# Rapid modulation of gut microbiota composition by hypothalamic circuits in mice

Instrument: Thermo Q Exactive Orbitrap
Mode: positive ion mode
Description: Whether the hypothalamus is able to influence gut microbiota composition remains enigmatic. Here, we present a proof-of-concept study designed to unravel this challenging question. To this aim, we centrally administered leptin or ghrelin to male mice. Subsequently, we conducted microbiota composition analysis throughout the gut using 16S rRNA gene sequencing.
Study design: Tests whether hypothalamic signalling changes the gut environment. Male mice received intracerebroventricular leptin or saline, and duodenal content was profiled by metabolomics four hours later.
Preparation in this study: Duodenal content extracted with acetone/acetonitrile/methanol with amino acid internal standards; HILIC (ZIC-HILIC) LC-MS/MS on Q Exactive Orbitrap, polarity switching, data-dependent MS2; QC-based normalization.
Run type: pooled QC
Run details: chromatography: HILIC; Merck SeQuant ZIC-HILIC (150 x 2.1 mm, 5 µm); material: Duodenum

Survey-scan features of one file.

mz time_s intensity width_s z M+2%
100.087 542 7.9e4 13 - -
352.321 542 7.2e4 68 - -
182.030 542 5.1e4 20 - -
564.359 542 3.8e4 33 - -
518.324 546 1.0e6 13 1 -
83.081 546 2.7e5 16 - -
113.071 546 2.6e5 13 - -
112.050 546 1.6e5 10 - -
512.307 546 1.5e5 13 - -
83.073 546 6.8e4 23 - -
219.134 546 5.7e4 13 - -
468.308 549 1.2e6 10 - -
158.068 549 1.2e6 10 - -
155.069 549 1.1e6 10 - -
104.053 549 1.1e6 10 - -
114.091 549 9.7e5 13 - -
151.058 549 8.3e5 10 - -
86.096 549 7.3e5 26 - -
267.134 549 6.5e5 16 - -
102.055 549 4.7e5 16 - -
147.076 549 4.5e5 13 - -
486.292 549 2.8e5 16 - -
130.050 549 2.0e5 16 - -
143.081 549 1.2e5 58 - -
64.016 552 9.4e5 55 - -
145.133 552 6.3e5 10 - -
61.040 552 5.4e5 71 - -
163.053 552 5.2e5 10 - -
194.048 552 8.7e4 29 - -
713.066 555 9.7e5 13 - -
711.069 555 8.7e5 13 - -
179.040 555 8.6e5 16 - -
177.043 555 8.5e5 16 - -
715.063 555 6.4e5 13 - -
709.072 555 4.1e5 10 - -
71.037 555 1.9e5 10 - -
121.099 555 1.7e5 10 - -
285.047 555 1.7e5 13 - -
300.199 555 1.4e5 16 - -
502.287 555 1.0e5 20 - -
532.297 555 9.5e4 10 - -
140.082 555 8.9e4 16 - -
117.102 555 8.2e4 33 - -
184.933 555 8.1e4 26 - -
138.067 555 7.4e4 23 - -
508.276 555 5.4e4 23 - -
186.930 555 4.9e4 26 - -
161.092 559 4.7e5 13 - -
144.065 559 1.3e5 23 - -
74.060 562 7.4e5 16 - -
281.149 562 7.0e5 10 - -
67.042 562 5.0e5 26 - -
297.144 562 4.2e5 19 1 -
318.148 562 3.5e5 13 - -
430.265 562 2.2e5 16 - -
363.169 562 1.8e5 29 - -
470.333 562 1.7e5 13 - -
344.163 562 1.7e5 16 - -
371.228 562 1.6e5 29 - -
72.081 562 1.1e5 26 - -
150.112 562 1.1e5 13 - -
213.983 562 1.1e5 62 - -
444.281 562 9.2e4 20 - -
579.349 562 7.2e4 23 - -
717.334 562 6.7e4 13 - -
421.210 562 6.1e4 26 - -
396.212 562 5.3e4 16 - -
306.279 562 5.3e4 20 - -
228.196 562 5.0e4 36 - -
152.107 562 3.5e4 16 - -
132.066 562 3.4e4 26 - -
202.118 565 1.2e6 19 - -
167.048 565 1.1e6 13 - -
146.117 565 1.0e6 19 - -
304.186 565 8.9e5 13 1 -
271.140 565 7.4e5 10 - -
477.282 565 6.4e5 10 1 -
286.176 565 3.3e5 49 1 -
407.229 565 2.4e5 10 - -
401.239 565 2.2e5 19 - -
130.109 565 2.0e5 58 - -
115.087 565 1.8e5 23 - -
350.172 565 1.4e5 29 - -
132.077 565 1.1e5 39 - -
151.096 565 9.2e4 42 - -
442.265 565 8.2e4 29 - -
247.110 565 6.1e4 19 - -
358.197 565 5.8e4 23 - -
784.582 565 5.6e4 39 - -
124.076 565 4.4e4 23 - -
97.040 565 4.2e4 39 - -
112.076 565 3.4e4 20 - -
97.063 565 2.9e4 13 - -
434.206 568 5.4e5 16 - -
128.082 568 4.5e5 26 - -
423.260 568 3.9e5 29 1 -
88.039 568 3.3e5 93 - -
330.202 568 2.9e5 29 - -
446.260 568 2.5e5 26 - -
87.044 568 2.2e5 13 - -
111.055 568 1.7e5 77 - -
148.060 568 9.6e4 13 - -
160.097 568 8.3e4 13 - -
453.234 568 8.1e4 16 - -
256.176 568 7.9e4 13 - -
103.955 568 6.6e4 36 - -
516.301 568 5.0e4 26 - -
136.076 568 3.3e4 20 - -
215.139 572 6.9e5 29 1 -
456.281 572 6.7e5 13 1 -
377.185 572 6.5e5 13 - -
164.128 572 4.0e5 13 - -
332.181 572 3.9e5 32 1 -
373.244 572 3.3e5 13 - -
397.244 572 3.3e5 16 - -
461.260 572 1.7e5 29 - -
346.197 572 1.6e5 13 - -
391.198 572 1.3e5 26 - -
174.112 572 9.2e4 29 - -
147.076 575 1.1e6 16 - -
118.081 575 8.8e5 10 - -
295.128 575 5.8e5 26 1 -
145.134 575 2.8e5 16 - -
543.313 575 1.6e5 19 - -
447.223 575 1.6e5 23 1 -
380.229 575 1.4e5 16 - -
382.196 575 1.0e5 19 - -
190.107 575 1.0e5 23 - -
513.302 575 9.6e4 32 - -
378.167 575 7.0e4 19 - -
127.086 575 6.7e4 36 - -
178.123 575 4.7e4 36 - -
73.084 578 1.1e6 13 - -
387.223 578 1.1e6 16 1 -
159.113 578 6.3e5 13 - -
136.043 578 5.0e5 13 - -
247.128 578 5.0e5 19 - -
416.250 578 2.8e5 19 - -
292.132 578 2.6e5 26 - -
125.107 578 1.7e5 16 - -
322.143 578 1.5e5 16 - -
338.170 578 1.3e5 23 - -
96.081 578 1.3e5 19 - -
83.055 578 1.1e5 36 - -
494.259 578 1.0e5 19 - -
613.354 578 9.3e4 16 - -
189.118 578 9.0e4 23 - -
527.318 578 8.8e4 26 - -
456.317 578 8.7e4 13 - -
179.064 578 8.5e4 65 - -
80.037 578 7.4e4 78 - -
810.599 578 5.9e4 39 - -
83.058 581 6.0e5 55 - -
67.042 581 5.1e5 26 - -
77.079 581 4.7e5 10 - -
357.213 581 3.9e5 39 1 -
60.045 581 3.2e5 29 - -
520.276 581 2.6e5 16 - -
644.360 581 2.3e5 19 - -
318.166 581 2.1e5 16 - -
431.249 581 1.7e5 13 - -
83.065 581 1.7e5 23 - -
460.276 581 1.5e5 29 - -
531.312 581 1.4e5 26 - -
224.011 581 1.3e5 36 - -
197.001 581 1.3e5 58 - -
703.318 581 1.3e5 13 - -
285.101 581 8.5e4 19 - -
141.102 581 8.4e4 32 - -
212.149 581 7.5e4 42 - -
75.100 581 7.2e4 39 - -
133.061 581 7.0e4 36 - -
441.216 581 6.9e4 26 - -
474.255 581 6.6e4 19 - -
117.074 581 6.2e4 42 - -
380.181 581 6.2e4 26 - -
96.044 581 6.2e4 39 - -
95.056 581 6.1e4 71 - -
158.096 581 6.1e4 62 - -
115.063 581 6.0e4 32 - -
138.995 581 5.6e4 26 - -
488.270 581 5.6e4 45 - -
68.050 581 5.2e4 52 - -
141.958 581 4.8e4 23 - -
141.066 585 1.2e6 19 - -
359.228 585 9.3e5 13 - -
613.282 585 8.2e5 13 1 -
182.985 585 7.9e5 61 1 14
146.980 585 7.7e5 64 - -
272.160 585 7.2e5 13 - -
472.276 585 6.3e5 13 1 -
376.186 585 3.9e5 23 - -
361.208 585 3.9e5 26 - -
399.271 585 3.3e5 13 - -
488.249 585 2.9e5 16 1 -
458.261 585 2.6e5 16 - -
243.134 585 2.6e5 19 - -
490.287 585 1.9e5 16 - -
348.158 585 1.7e5 16 - -
465.201 585 1.6e5 13 - -
